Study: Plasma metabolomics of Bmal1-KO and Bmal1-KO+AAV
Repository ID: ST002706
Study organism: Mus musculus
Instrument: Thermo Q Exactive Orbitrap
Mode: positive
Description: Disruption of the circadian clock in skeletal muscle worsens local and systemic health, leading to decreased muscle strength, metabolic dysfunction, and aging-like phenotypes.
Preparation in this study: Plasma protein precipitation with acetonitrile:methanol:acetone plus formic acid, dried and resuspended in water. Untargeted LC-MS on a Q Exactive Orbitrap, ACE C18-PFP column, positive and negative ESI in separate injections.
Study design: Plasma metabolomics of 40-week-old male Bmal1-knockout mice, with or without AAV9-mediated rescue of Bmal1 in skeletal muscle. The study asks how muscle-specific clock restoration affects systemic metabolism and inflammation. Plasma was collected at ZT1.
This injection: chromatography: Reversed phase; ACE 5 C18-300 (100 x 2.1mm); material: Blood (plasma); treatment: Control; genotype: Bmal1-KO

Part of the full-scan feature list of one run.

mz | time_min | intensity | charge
239.050 | 0.81 | 1.5e5 | -
432.692 | 0.81 | 1.4e5 | -
434.886 | 0.81 | 1.4e5 | -
513.921 | 0.81 | 1.1e5 | -
469.941 | 0.81 | 1.1e5 | -
244.079 | 0.81 | 5.8e5 | -
230.809 | 0.81 | 5.4e5 | -
177.086 | 0.81 | 4.6e5 | -
354.024 | 0.81 | 4.5e5 | -
140.980 | 0.81 | 4.3e5 | -
290.764 | 0.81 | 3.8e5 | -
398.005 | 0.81 | 2.8e5 | -
446.669 | 0.81 | 2.8e5 | -
374.734 | 0.81 | 2.4e5 | -
207.998 | 0.81 | 2.3e5 | -
271.964 | 0.81 | 2.3e5 | -
453.965 | 0.81 | 2.2e5 | -
464.640 | 0.81 | 2.2e5 | -
174.849 | 0.81 | 2.0e5 | -
356.021 | 0.81 | 2.0e5 | -
217.067 | 0.81 | 1.9e5 | -
187.144 | 0.81 | 1.9e5 | -
408.679 | 0.81 | 1.8e5 | -
402.687 | 0.81 | 1.7e5 | -
78.067 | 0.81 | 1.4e5 | -
176.991 | 0.81 | 1.4e5 | -
283.838 | 0.81 | 1.3e5 | -
422.655 | 0.81 | 1.3e5 | -
288.028 | 0.81 | 1.3e5 | -
471.938 | 0.81 | 1.2e5 | -
181.898 | 0.81 | 1.1e5 | -
107.967 | 0.81 | 3.1e5 | -
116.891 | 0.81 | 2.7e5 | -
303.085 | 0.81 | 2.4e5 | -
455.964 | 0.81 | 1.8e5 | -
229.979 | 0.81 | 1.8e5 | -
199.068 | 0.81 | 1.6e5 | -
287.937 | 0.81 | 1.5e5 | -
504.628 | 0.81 | 1.4e5 | -
304.742 | 0.81 | 1.4e5 | -
126.052 | 0.82 | 5.7e5 | -
104.992 | 0.82 | 4.5e5 | -
84.019 | 0.82 | 3.6e5 | -
135.003 | 0.82 | 2.7e5 | -
220.996 | 0.82 | 2.7e5 | -
123.941 | 0.82 | 2.2e5 | -
189.046 | 0.82 | 2.0e5 | -
411.981 | 0.82 | 1.8e5 | -
330.995 | 0.82 | 1.2e5 | -
143.054 | 0.82 | 1.1e6 | -
241.007 | 0.82 | 6.6e5 | -
165.013 | 0.82 | 3.9e5 | -
287.013 | 0.82 | 2.7e5 | -
252.014 | 0.82 | 2.3e5 | -
240.838 | 0.82 | 1.3e5 | -
222.971 | 0.82 | 1.3e5 | -
131.081 | 0.82 | 1.2e5 | -
169.095 | 0.82 | 1.1e5 | -
98.996 | 0.82 | 1.1e6 | -
120.102 | 0.82 | 1.1e6 | -
204.009 | 0.82 | 6.5e5 | -
271.039 | 0.82 | 6.4e5 | -
216.922 | 0.82 | 6.2e5 | -
222.867 | 0.82 | 5.7e5 | -
537.194 | 0.82 | 4.8e5 | -
260.052 | 0.82 | 2.6e5 | -
328.999 | 0.82 | 2.6e5 | -
172.094 | 0.82 | 2.2e5 | -
331.110 | 0.82 | 2.2e5 | -
226.951 | 0.82 | 2.0e5 | -
264.851 | 0.82 | 2.0e5 | -
266.849 | 0.82 | 1.9e5 | -
205.024 | 0.82 | 1.8e5 | -
288.054 | 0.82 | 1.7e5 | -
249.045 | 0.82 | 1.7e5 | -
348.078 | 0.82 | 1.6e5 | -
234.893 | 0.82 | 1.6e5 | -
154.133 | 0.82 | 1.3e5 | -
164.079 | 0.82 | 1.2e5 | -
398.740 | 0.82 | 1.2e5 | -
153.063 | 0.82 | 1.2e5 | -
150.112 | 0.82 | 1.1e6 | -
278.025 | 0.82 | 9.2e5 | -
236.079 | 0.82 | 7.4e5 | -
206.893 | 0.82 | 7.3e5 | -
293.998 | 0.82 | 5.6e5 | -
335.983 | 0.82 | 5.0e5 | -
208.890 | 0.82 | 4.4e5 | -
232.896 | 0.82 | 3.8e5 | -
351.956 | 0.82 | 3.6e5 | -
337.980 | 0.82 | 3.4e5 | -
148.935 | 0.82 | 3.3e5 | -
106.951 | 0.82 | 2.4e5 | -
395.938 | 0.82 | 2.3e5 | -
393.941 | 0.82 | 2.3e5 | -
353.954 | 0.82 | 2.2e5 | -
409.915 | 0.82 | 2.2e5 | -
225.990 | 0.82 | 2.1e5 | -
122.924 | 0.82 | 2.0e5 | -
282.822 | 0.82 | 1.9e5 | -
411.913 | 0.82 | 1.9e5 | -
218.920 | 0.82 | 1.9e5 | -
280.826 | 0.82 | 1.8e5 | -
238.841 | 0.82 | 1.7e5 | -
130.097 | 0.82 | 1.6e5 | -
103.087 | 0.82 | 1.6e5 | -
346.012 | 0.82 | 1.4e5 | -
469.871 | 0.82 | 1.2e5 | -
150.932 | 0.82 | 1.2e5 | -
189.134 | 0.83 | 5.9e5 | -
189.073 | 0.83 | 4.7e5 | -
309.128 | 0.83 | 4.2e5 | -
210.016 | 0.83 | 3.8e5 | -
133.097 | 0.83 | 1.7e5 | -
144.992 | 0.83 | 1.4e5 | -
135.101 | 0.83 | 1.3e5 | -
129.052 | 0.83 | 1.1e5 | -
162.076 | 0.83 | 4.8e5 | -
113.071 | 0.83 | 3.5e5 | -
201.036 | 0.83 | 1.8e5 | -
70.065 | 0.83 | 1.5e5 | -
184.057 | 0.83 | 1.4e5 | -
238.967 | 0.83 | 1.2e5 | -
181.008 | 0.83 | 6.6e5 | -
315.163 | 0.83 | 2.4e5 | -
164.128 | 0.83 | 1.8e5 | -
177.099 | 0.83 | 1.5e5 | -
320.130 | 0.83 | 1.4e5 | -
141.065 | 0.83 | 1.2e5 | -
130.086 | 0.84 | 4.2e5 | -
90.092 | 0.84 | 2.9e5 | -
160.964 | 0.84 | 2.3e5 | -
192.979 | 0.84 | 1.9e5 | -
306.212 | 0.84 | 1.5e5 | -
131.010 | 0.84 | 1.2e5 | -
75.045 | 0.85 | 7.8e5 | -
205.081 | 0.85 | 5.2e5 | -
400.091 | 0.85 | 2.5e5 | -
157.083 | 0.85 | 1.8e5 | -
177.007 | 0.85 | 1.1e5 | -
134.081 | 0.85 | 7.5e5 | -
146.081 | 0.85 | 4.2e5 | -
134.117 | 0.85 | 2.7e5 | -
271.002 | 0.85 | 1.9e5 | -
378.110 | 0.85 | 1.5e5 | -
171.149 | 0.85 | 2.7e5 | -
365.104 | 0.85 | 2.2e5 | -
234.962 | 0.85 | 2.1e5 | -
294.918 | 0.85 | 1.3e5 | -
470.825 | 0.85 | 1.2e5 | -
332.094 | 0.85 | 1.1e5 | -
305.254 | 0.85 | 9.0e5 | 1
195.073 | 0.85 | 6.8e5 | -
378.887 | 0.85 | 4.2e5 | -
376.890 | 0.85 | 4.0e5 | -
205.154 | 0.85 | 2.8e5 | -
356.905 | 0.85 | 2.3e5 | -
322.926 | 0.85 | 2.1e5 | -
350.879 | 0.85 | 1.8e5 | -
129.138 | 0.85 | 1.7e5 | -
488.795 | 0.85 | 1.7e5 | -
380.884 | 0.85 | 1.4e5 | -
190.025 | 0.85 | 1.3e5 | -
100.076 | 0.85 | 1.1e5 | -
450.822 | 0.85 | 1.1e5 | -
320.928 | 0.86 | 1.0e6 | -
254.965 | 0.86 | 8.1e5 | -
336.902 | 0.86 | 7.8e5 | -
182.029 | 0.86 | 3.7e5 | -
145.097 | 0.86 | 3.2e5 | -
292.920 | 0.86 | 2.7e5 | -
476.975 | 0.86 | 2.6e5 | -
472.822 | 0.86 | 2.2e5 | -
436.845 | 0.86 | 2.1e5 | -
372.879 | 0.86 | 1.7e5 | -
338.900 | 0.86 | 1.6e5 | -
419.016 | 0.86 | 1.6e5 | -
474.819 | 0.86 | 1.5e5 | -
217.055 | 0.86 | 1.3e5 | -
183.073 | 0.86 | 1.1e5 | -
383.040 | 0.86 | 9.3e5 | 1
361.095 | 0.86 | 4.4e5 | -
361.058 | 0.86 | 4.4e5 | -
339.076 | 0.86 | 2.9e5 | -
143.031 | 0.86 | 2.6e5 | -
441.035 | 0.86 | 2.3e5 | -
452.819 | 0.86 | 1.8e5 | -
478.972 | 0.86 | 1.5e5 | -
434.849 | 0.86 | 1.5e5 | -
370.881 | 0.86 | 1.3e5 | -
414.863 | 0.86 | 1.3e5 | -
88.051 | 0.86 | 1.2e5 | -
334.905 | 0.86 | 1.0e6 | -
262.970 | 0.86 | 9.9e5 | -
119.083 | 0.86 | 7.0e5 | -
113.032 | 0.86 | 4.2e5 | -
394.861 | 0.86 | 3.5e5 | -
131.056 | 0.86 | 3.3e5 | -
392.864 | 0.86 | 2.9e5 | -
399.012 | 0.86 | 2.4e5 | -
